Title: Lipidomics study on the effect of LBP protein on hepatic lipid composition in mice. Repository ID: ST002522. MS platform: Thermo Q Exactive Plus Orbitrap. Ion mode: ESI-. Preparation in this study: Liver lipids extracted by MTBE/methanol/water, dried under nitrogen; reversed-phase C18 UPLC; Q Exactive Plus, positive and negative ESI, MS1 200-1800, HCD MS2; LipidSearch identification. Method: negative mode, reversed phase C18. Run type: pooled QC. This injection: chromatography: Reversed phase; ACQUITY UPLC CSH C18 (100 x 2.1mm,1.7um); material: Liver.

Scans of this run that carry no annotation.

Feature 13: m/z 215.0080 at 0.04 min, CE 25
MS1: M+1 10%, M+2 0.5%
<mzs>214.9583 215.0079 215.0467 215.0560 215.1268</mzs>
<intensities>1 100 1 1 1</intensities>

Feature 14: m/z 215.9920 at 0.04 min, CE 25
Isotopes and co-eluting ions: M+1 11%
<mzs>144.0072 215.9916</mzs>
<intensities>2 100</intensities>

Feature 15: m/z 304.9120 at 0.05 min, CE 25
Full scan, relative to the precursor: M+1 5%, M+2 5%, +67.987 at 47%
<mzs>146.9593 158.9767 174.9542 248.9209 276.9173 304.9124</mzs>
<intensities>18 3 100 1 1 4</intensities>

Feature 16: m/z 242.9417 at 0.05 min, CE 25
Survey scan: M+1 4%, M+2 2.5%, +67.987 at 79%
<mzs>146.9592 174.9542 225.1476</mzs>
<intensities>27 100 1</intensities>

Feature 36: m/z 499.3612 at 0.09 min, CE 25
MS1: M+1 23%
<mzs>97.0637 125.0954 158.9757 174.9535 187.0956 243.1218 250.8969 255.2310 261.1320 294.8867 304.9111 362.8753 499.3628</mzs>
<intensities>8 83 6 21 56 34 9 100 46 63 17 19 48</intensities>

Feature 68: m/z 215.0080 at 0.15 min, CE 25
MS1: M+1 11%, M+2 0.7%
<mzs>215.0078 215.0469 215.0567</mzs>
<intensities>100 1 1</intensities>

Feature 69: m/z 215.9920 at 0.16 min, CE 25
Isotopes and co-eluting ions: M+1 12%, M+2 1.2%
<mzs>144.0072 215.9915</mzs>
<intensities>2 100</intensities>

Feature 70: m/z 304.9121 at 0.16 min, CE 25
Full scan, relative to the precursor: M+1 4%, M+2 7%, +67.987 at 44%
<mzs>146.9593 158.9765 174.9542 248.9226 276.9174 304.9124</mzs>
<intensities>18 3 100 1 1 3</intensities>

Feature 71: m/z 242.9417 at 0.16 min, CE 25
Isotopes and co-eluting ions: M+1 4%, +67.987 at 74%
<mzs>146.9593 174.9542</mzs>
<intensities>29 100</intensities>

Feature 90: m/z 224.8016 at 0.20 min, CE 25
<mzs>126.9032 224.8016</mzs>
<intensities>6 100</intensities>

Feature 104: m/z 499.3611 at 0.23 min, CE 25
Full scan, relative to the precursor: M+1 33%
<mzs>110.9280 125.0953 164.9262 174.9543 187.0954 229.1369 243.1223 250.8957 255.2307 261.1322 294.8861 304.9118 374.3421 499.3615</mzs>
<intensities>6 77 8 19 48 7 38 9 100 51 52 12 7 50</intensities>

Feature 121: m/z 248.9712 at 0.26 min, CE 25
<mzs>89.0834 94.9734 110.9371 112.9838 136.9078 144.8989 152.9159 180.9105 180.9705 198.9207 220.9028 248.9712</mzs>
<intensities>1 1 2 73 4 1 4 100 2 6 4 83</intensities>

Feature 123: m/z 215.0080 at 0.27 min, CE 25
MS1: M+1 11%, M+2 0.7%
<mzs>214.9691 215.0079 215.0469 215.0571</mzs>
<intensities>1 100 1 1</intensities>

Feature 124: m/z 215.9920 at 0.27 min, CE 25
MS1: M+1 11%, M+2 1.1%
<mzs>144.0070 215.9918</mzs>
<intensities>2 100</intensities>

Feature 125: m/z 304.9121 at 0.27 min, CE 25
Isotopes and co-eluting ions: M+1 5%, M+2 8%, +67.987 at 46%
<mzs>130.9817 146.9593 158.9769 174.9542 248.9208 276.9174 304.9125</mzs>
<intensities>1 18 3 100 2 2 4</intensities>

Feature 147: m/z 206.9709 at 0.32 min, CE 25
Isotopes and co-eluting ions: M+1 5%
<mzs>118.9912 121.0275 162.9809 206.9708</mzs>
<intensities>15 2 100 46</intensities>

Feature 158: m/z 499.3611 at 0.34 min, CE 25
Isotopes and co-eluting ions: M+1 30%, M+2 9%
<mzs>125.0953 164.9259 174.9538 187.0960 227.1760 227.2007 243.1217 255.2312 261.1328 294.8861 304.9117 362.8770 466.1895 499.3604</mzs>
<intensities>86 10 17 44 10 10 30 100 49 67 12 12 8 45</intensities>

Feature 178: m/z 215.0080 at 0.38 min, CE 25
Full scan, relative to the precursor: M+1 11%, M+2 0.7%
<mzs>214.9591 215.0079 215.0470 215.0564</mzs>
<intensities>1 100 1 1</intensities>

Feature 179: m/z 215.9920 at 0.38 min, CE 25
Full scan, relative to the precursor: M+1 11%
<mzs>144.0072 215.9913</mzs>
<intensities>2 100</intensities>

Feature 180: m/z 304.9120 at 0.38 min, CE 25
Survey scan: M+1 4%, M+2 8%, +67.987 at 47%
<mzs>146.9593 158.9764 174.9542 248.9216 276.9173 304.9112</mzs>
<intensities>17 3 100 2 2 4</intensities>

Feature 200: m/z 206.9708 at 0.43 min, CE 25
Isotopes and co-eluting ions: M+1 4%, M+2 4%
<mzs>118.9911 121.0275 162.9810 206.9707</mzs>
<intensities>14 2 100 42</intensities>

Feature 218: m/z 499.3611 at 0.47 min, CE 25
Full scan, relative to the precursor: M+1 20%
<mzs>110.9252 125.0953 164.9258 174.9535 187.0950 243.1218 250.8963 255.2312 261.1323 278.9129 294.8870 304.9101 362.8755 499.3634</mzs>
<intensities>8 100 13 22 47 51 13 93 44 11 67 18 13 44</intensities>

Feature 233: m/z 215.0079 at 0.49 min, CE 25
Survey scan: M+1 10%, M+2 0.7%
<mzs>214.9690 215.0078 215.0468 215.0569 215.1265</mzs>
<intensities>1 100 1 1 1</intensities>

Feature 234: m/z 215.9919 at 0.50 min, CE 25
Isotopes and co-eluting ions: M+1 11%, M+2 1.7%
<mzs>144.0071 215.9915</mzs>
<intensities>2 100</intensities>

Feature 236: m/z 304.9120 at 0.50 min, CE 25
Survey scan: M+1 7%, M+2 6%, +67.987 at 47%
<mzs>146.9592 158.9765 174.9541 248.9208 276.9171 304.9113</mzs>
<intensities>17 3 100 1 2 4</intensities>

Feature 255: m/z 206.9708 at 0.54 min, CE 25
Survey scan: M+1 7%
<mzs>118.9912 121.0275 162.8838 162.9809 206.9708</mzs>
<intensities>15 2 1 100 46</intensities>

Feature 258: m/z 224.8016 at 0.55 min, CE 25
<mzs>126.9031 224.8015</mzs>
<intensities>7 100</intensities>

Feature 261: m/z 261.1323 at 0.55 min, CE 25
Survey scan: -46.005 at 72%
<mzs>90.9317 125.0952 126.9031 187.0955 214.9244 232.9366 261.1329</mzs>
<intensities>12 42 34 100 15 4 50</intensities>

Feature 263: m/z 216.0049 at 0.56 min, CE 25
<mzs>144.0070</mzs>
<intensities>100</intensities>

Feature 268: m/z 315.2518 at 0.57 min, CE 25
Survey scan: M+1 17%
<mzs>75.9005 112.9826 168.0370 170.1775 178.9476 210.8738 246.8824 268.8985 269.2110 287.2220 297.2394 312.2587 315.2516</mzs>
<intensities>1 2 1 1 4 1 3 1 2 2 2 1 100</intensities>

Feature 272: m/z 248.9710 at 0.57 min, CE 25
<mzs>112.9838 136.9079 152.9159 180.9104 180.9705 198.9202 220.9027 248.9711</mzs>
<intensities>75 3 3 100 1 6 2 63</intensities>

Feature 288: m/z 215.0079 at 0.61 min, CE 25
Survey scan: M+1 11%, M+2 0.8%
<mzs>214.9583 215.0078 215.0469 215.0564 215.1264</mzs>
<intensities>1 100 1 1 1</intensities>

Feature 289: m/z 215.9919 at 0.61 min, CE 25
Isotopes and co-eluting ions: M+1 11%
<mzs>144.0071 215.9914</mzs>
<intensities>2 100</intensities>

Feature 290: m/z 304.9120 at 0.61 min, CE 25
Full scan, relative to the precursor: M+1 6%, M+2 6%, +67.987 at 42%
<mzs>130.9820 146.9593 158.9769 174.9542 248.9216 276.9167 304.9121</mzs>
<intensities>1 19 2 100 1 1 4</intensities>

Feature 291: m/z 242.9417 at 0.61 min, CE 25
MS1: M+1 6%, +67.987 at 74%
<mzs>146.9592 174.9541 226.8451</mzs>
<intensities>28 100 1</intensities>

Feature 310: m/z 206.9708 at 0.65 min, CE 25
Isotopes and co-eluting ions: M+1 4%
<mzs>75.0013 118.9912 121.0277 162.9810 206.9708</mzs>
<intensities>1 15 2 100 45</intensities>

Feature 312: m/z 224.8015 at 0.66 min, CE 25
<mzs>126.9031 224.8015</mzs>
<intensities>6 100</intensities>

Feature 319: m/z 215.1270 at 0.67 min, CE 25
<mzs>214.9587 215.0078 215.0465 215.0568 215.1264</mzs>
<intensities>1 100 1 1 1</intensities>

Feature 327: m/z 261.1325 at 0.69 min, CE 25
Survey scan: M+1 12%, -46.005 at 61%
<mzs>90.9315 125.0953 126.9033 127.9515 146.9219 187.0956 214.9256 226.7674 261.1326</mzs>
<intensities>6 44 14 3 7 100 22 11 54</intensities>

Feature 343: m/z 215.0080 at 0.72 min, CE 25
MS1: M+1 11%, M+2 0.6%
<mzs>214.9589 215.0078 215.0465 215.0562 215.1262</mzs>
<intensities>1 100 1 1 1</intensities>

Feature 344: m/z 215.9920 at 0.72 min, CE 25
<mzs>144.0070 215.9912</mzs>
<intensities>2 100</intensities>

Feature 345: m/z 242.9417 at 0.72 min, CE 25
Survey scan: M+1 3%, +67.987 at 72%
<mzs>146.9592 174.9541</mzs>
<intensities>29 100</intensities>

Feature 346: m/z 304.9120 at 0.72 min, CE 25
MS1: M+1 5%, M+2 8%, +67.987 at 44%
<mzs>146.9592 158.9769 174.9541 248.9214 276.9174 286.9153 304.9123</mzs>
<intensities>17 3 100 2 1 1 4</intensities>

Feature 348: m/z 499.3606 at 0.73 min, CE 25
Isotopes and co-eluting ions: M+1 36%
<mzs>120.9751 125.0953 164.9261 174.9540 187.0957 243.1227 250.8940 255.2308 261.1322 278.9121 294.8855 304.9109 362.8776 499.3612</mzs>
<intensities>8 83 10 22 55 40 8 100 58 11 59 11 11 50</intensities>

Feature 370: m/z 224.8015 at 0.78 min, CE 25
<mzs>126.9031 224.8015</mzs>
<intensities>5 100</intensities>

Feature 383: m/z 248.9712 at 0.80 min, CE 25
<mzs>112.9838 126.9032 133.0161 136.9080 152.9155 180.9104 180.9712 198.9213 220.9031 230.1923 248.9714</mzs>
<intensities>91 1 1 3 3 100 2 7 3 2 91</intensities>

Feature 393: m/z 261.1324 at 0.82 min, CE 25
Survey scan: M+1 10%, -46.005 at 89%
<mzs>90.9315 125.0954 126.9031 133.1615 144.8799 146.9218 187.0957 188.0093 214.9252 222.8587 261.1329</mzs>
<intensities>7 39 27 4 5 6 100 3 17 3 47</intensities>

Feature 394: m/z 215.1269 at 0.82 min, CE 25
<mzs>214.9590 214.9689 215.0078 215.0466 215.0571</mzs>
<intensities>1 1 100 1 1</intensities>

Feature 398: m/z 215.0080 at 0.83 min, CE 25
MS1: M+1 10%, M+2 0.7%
<mzs>214.9594 214.9688 215.0078 215.0467 215.0571 215.1263</mzs>
<intensities>1 1 100 1 1 1</intensities>

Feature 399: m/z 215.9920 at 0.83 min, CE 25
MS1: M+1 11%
<mzs>144.0071 215.9915</mzs>
<intensities>2 100</intensities>

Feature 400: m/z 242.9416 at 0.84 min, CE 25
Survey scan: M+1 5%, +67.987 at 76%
<mzs>146.9592 174.9541</mzs>
<intensities>28 100</intensities>

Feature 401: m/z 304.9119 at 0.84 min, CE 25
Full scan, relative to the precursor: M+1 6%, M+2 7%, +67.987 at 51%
<mzs>130.9816 146.9592 158.9767 174.9541 248.9207 276.9174 304.9124</mzs>
<intensities>1 17 3 100 2 1 4</intensities>

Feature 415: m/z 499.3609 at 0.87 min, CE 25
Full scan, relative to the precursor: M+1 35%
<mzs>97.0643 113.9246 125.0953 164.9255 174.9550 187.0956 243.1216 255.2309 261.1329 294.8851 304.9139 310.9601 439.0296 499.3602</mzs>
<intensities>10 5 88 8 8 58 38 100 51 24 7 15 8 37</intensities>

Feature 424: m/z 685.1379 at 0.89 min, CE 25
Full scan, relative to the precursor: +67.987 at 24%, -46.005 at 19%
<mzs>103.9272 112.9837 153.1658 161.0437 180.9712 383.1167 451.0982 473.0832 519.0979 553.9856</mzs>
<intensities>12 100 12 34 25 89 20 25 20 13</intensities>

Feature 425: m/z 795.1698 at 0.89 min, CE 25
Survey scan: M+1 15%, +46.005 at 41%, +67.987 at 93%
<mzs>161.0439 221.0675 305.0166 341.1048 397.3641 421.0629 425.1232 467.0731 507.0638 545.1683 583.1153 629.1229 740.0703</mzs>
<intensities>22 9 11 10 9 37 12 22 12 48 100 54 8</intensities>

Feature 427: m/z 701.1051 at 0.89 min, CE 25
<mzs>89.0227 97.0278 101.0226 143.0331 161.0436 179.0542 221.0645 263.0753 281.0860 341.1063 383.1170 425.1272 545.1686 587.1799</mzs>
<intensities>6 8 29 10 100 37 13 9 8 28 39 21 61 14</intensities>

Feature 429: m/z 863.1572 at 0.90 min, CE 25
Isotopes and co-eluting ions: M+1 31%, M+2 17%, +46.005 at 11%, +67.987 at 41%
<mzs>161.0436 179.0544 182.9732 232.2294 323.0954 341.1074 383.1187 503.1597 511.1942 545.1683 550.4543 587.1766 651.1038 707.2236</mzs>
<intensities>91 49 23 26 30 70 44 34 24 100 27 32 52 97</intensities>

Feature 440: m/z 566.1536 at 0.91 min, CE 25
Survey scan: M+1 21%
<mzs>92.2624 95.7199 108.8038 128.2392 141.3196 566.1511</mzs>
<intensities>47 37 34 40 45 100</intensities>

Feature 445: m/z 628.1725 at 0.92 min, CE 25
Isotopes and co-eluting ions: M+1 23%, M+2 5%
<mzs>79.9556 124.0055 124.0273 592.0465</mzs>
<intensities>4 100 1 1</intensities>

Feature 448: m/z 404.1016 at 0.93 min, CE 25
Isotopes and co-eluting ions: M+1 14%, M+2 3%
<mzs>141.8665 183.8758 197.8922 236.8904 253.9036 255.8976 367.9250</mzs>
<intensities>7 7 29 6 6 43 100</intensities>

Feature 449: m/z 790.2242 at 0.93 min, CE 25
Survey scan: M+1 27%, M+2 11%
<mzs>79.9556 124.0055 790.2263</mzs>
<intensities>7 100 4</intensities>

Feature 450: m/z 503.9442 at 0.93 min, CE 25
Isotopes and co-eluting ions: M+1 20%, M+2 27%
<mzs>89.0226 97.0277 101.0226 113.0225 161.0437 162.0466 179.0540 221.0642 383.1168 384.1199 429.9940 431.9905 465.9718 467.9679</mzs>
<intensities>29 29 64 25 100 26 43 44 26 24 61 33 39 84</intensities>

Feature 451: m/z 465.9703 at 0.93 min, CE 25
<mzs>79.9556 124.0056 429.9943 465.9669</mzs>
<intensities>3 100 3 1</intensities>

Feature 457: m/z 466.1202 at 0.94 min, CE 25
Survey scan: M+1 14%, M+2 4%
<mzs>79.9555 124.0055 429.9969</mzs>
<intensities>3 100 1</intensities>

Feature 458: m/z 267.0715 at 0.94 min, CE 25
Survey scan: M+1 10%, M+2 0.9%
<mzs>135.0293 267.0715</mzs>
<intensities>54 100</intensities>

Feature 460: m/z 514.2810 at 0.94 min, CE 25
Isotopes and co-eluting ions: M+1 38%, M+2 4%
<mzs>128.5664 514.2805</mzs>
<intensities>1 100</intensities>

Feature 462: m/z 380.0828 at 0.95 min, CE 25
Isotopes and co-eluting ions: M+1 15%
<mzs>89.0224 101.0228 102.0261 113.0226 114.0258 119.0327 161.0437 162.0474 179.0543 180.0576 221.0646 222.0684 264.0784 380.0834</mzs>
<intensities>21 30 26 16 10 11 79 57 33 32 28 44 18 100</intensities>

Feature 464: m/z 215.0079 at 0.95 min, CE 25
<mzs>89.0227 113.0224 119.0334 179.0545 215.0079</mzs>
<intensities>2 1 1 1 100</intensities>

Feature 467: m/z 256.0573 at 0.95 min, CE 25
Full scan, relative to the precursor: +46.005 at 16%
<mzs>83.0125 89.0229 100.0386 101.0226 119.0331 124.0055 124.0407 142.0493 152.0348 166.0164 168.0277 196.0237 220.0818 256.0548</mzs>
<intensities>4 15 22 39 77 100 3 4 3 15 10 20 13 74</intensities>

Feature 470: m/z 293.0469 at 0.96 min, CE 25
<mzs>112.9838 113.0225 124.0059 125.0338 130.9971 220.1456 221.1518 224.9974 236.1036 257.0772</mzs>
<intensities>100 2 5 2 2 3 8 2 14 4</intensities>

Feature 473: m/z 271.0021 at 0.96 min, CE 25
<mzs>79.9555 89.0225 124.0055 124.0270 135.0293 173.0068 271.0024</mzs>
<intensities>2 2 100 1 2 3 7</intensities>

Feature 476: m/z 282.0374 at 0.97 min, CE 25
<mzs>89.0226 101.0227 111.0178 112.0218 124.0055 135.0290 150.0402 201.0576 214.0457 221.0647 222.0685 244.0633 246.0660 282.0346</mzs>
<intensities>5 5 9 6 32 14 100 8 5 5 14 61 4 8</intensities>

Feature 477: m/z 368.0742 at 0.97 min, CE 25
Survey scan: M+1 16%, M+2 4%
<mzs>79.9554 113.0228 124.0055 157.0293 187.0393 247.0593 248.0644 278.0759 308.0865</mzs>
<intensities>3 3 100 1 1 1 3 2 5</intensities>

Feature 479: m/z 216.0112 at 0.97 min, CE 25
<mzs>144.0071 148.0416 180.0573 216.0109</mzs>
<intensities>3 1 1 100</intensities>

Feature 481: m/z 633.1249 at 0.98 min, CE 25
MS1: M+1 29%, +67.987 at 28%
<mzs>101.0227 124.0055 128.9578 143.0334 161.0436 179.0542 221.0652 229.0316 263.0765 305.0254 341.1073 383.1165 425.1277 467.0783</mzs>
<intensities>23 8 26 10 81 26 15 7 7 12 15 100 8 29</intensities>

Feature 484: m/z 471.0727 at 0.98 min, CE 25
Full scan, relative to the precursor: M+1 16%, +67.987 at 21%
<mzs>83.0119 89.0226 97.0641 101.0226 113.0228 128.0337 128.9577 143.0330 161.0437 179.0546 221.0648 267.0720 305.0256 335.0605</mzs>
<intensities>6 6 8 17 7 7 100 8 44 21 29 26 25 10</intensities>

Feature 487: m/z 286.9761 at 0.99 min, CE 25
<mzs>79.9556 112.9839 124.0055 135.0291 139.9826 151.0246 203.0806 286.9734</mzs>
<intensities>2 3 100 3 3 3 3 1</intensities>

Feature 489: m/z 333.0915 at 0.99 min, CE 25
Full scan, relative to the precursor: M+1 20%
<mzs>89.0227 110.0231 111.0183 112.9837 200.0544 243.0603 243.0893</mzs>
<intensities>100 3 2 4 6 33 1</intensities>

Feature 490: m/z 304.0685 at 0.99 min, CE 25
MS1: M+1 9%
<mzs>79.9553 105.0659 110.0342 124.0055 157.0349 228.9966 244.0826 285.9720</mzs>
<intensities>3 2 4 100 6 4 2 4</intensities>

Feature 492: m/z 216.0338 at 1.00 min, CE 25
<mzs>89.0228 104.0337 144.0073 148.0417</mzs>
<intensities>18 33 72 100</intensities>

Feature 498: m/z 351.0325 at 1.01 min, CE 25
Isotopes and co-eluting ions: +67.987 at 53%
<mzs>112.9838 135.0296 151.0241 267.0715 283.0652 305.0496</mzs>
<intensities>4 10 2 100 8 1</intensities>

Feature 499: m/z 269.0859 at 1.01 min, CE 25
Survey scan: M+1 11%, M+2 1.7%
<mzs>89.0227 101.0228 113.0226 119.0330 179.0549 227.8689</mzs>
<intensities>100 2 1 3 2 1</intensities>

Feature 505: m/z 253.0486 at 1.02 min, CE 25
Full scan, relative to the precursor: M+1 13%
<mzs>124.0056 209.1532 253.0487</mzs>
<intensities>1 1 100</intensities>

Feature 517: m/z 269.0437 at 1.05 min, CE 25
<mzs>89.0227 101.0225 113.0227 119.0337 179.0542 269.0445</mzs>
<intensities>100 1 1 2 2 9</intensities>

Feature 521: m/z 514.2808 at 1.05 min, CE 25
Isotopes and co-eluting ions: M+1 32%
<mzs>124.0054 191.9935 267.0713 514.2806</mzs>
<intensities>1 1 1 100</intensities>

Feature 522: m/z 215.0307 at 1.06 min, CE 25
<mzs>214.9583 215.0078 215.0468 215.0559 215.1246</mzs>
<intensities>1 100 1 1 1</intensities>

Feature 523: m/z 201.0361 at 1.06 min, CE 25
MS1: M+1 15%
<mzs>89.0226 111.0267 139.1110 183.1006 201.0366</mzs>
<intensities>100 1 3 2 10</intensities>

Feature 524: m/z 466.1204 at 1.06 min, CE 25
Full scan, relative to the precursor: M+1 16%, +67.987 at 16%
<mzs>92.0457 110.9313 124.0055 131.9504 230.9202 411.6763</mzs>
<intensities>2 2 100 2 2 3</intensities>

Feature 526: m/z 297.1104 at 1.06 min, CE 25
<mzs>107.0481 117.0539 119.0483 121.0643 128.9577 145.0605 151.0242 165.0530 186.0496 189.0533 197.1540 253.1217 279.1938 297.1109</mzs>
<intensities>3 5 2 1 19 3 1 3 1 3 2 12 1 100</intensities>

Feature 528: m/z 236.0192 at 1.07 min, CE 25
<mzs>89.0225 103.9184 116.0335 124.0055 151.0242 152.0279 168.0259 236.0185</mzs>
<intensities>3 3 2 100 3 1 3 5</intensities>

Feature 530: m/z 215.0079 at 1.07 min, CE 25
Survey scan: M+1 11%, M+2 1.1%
<mzs>215.0078 215.0469 215.0564 215.1250</mzs>
<intensities>100 1 1 1</intensities>
